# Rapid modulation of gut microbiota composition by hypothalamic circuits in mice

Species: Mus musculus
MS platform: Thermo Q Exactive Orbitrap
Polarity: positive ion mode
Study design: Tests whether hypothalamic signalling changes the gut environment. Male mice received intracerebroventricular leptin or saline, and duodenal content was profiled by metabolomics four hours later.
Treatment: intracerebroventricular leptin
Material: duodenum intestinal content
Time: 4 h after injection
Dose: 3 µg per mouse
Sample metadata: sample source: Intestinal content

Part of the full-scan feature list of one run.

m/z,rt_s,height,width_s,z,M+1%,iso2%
401.239,272,1.4e5,19,-,-,-
175.002,272,1.3e5,13,-,-,-
272.197,272,1.3e5,16,-,-,-
160.062,272,1.2e5,16,-,-,-
361.171,272,1.2e5,20,-,-,-
300.289,272,1.1e5,26,-,-,-
367.258,272,1.1e5,16,-,-,-
177.139,272,9.6e4,29,-,-,-
380.315,272,8.2e4,13,-,-,-
412.189,272,7.8e4,13,-,-,-
197.092,272,7.2e4,29,-,-,-
360.165,272,6.9e4,36,-,-,-
140.082,272,6.7e4,232,-,-,-
406.295,272,6.1e4,46,-,-,-
86.024,272,5.7e4,101,-,-,-
472.276,272,5.2e4,13,-,-,-
388.305,272,5.1e4,46,-,-,-
440.351,272,4.7e4,39,-,-,-
93.045,272,4.5e4,150,-,-,-
344.315,275,1.9e6,13,1,19,-
178.072,275,1.4e6,16,1,8,-
100.076,275,1.2e6,36,-,-,-
652.337,275,5.8e5,16,1,35,-
274.081,275,5.1e5,13,-,-,-
650.321,275,4.9e5,16,1,31,-
154.072,275,4.6e5,16,-,-,-
67.042,275,3.7e5,124,-,-,-
885.570,275,3.6e5,13,1,57,-
159.028,275,3.5e5,16,-,-,-
282.119,275,2.7e5,16,-,-,-
250.104,275,2.4e5,16,-,-,-
119.035,275,2.1e5,13,-,-,-
430.368,275,1.9e5,23,1,24,-
494.347,275,1.9e5,16,-,-,-
272.160,275,1.9e5,16,-,-,-
480.353,275,1.6e5,13,-,-,-
131.162,275,1.5e5,78,-,-,-
131.090,275,1.4e5,173,-,-,-
347.134,275,1.4e5,19,-,-,-
293.185,275,1.3e5,13,-,-,-
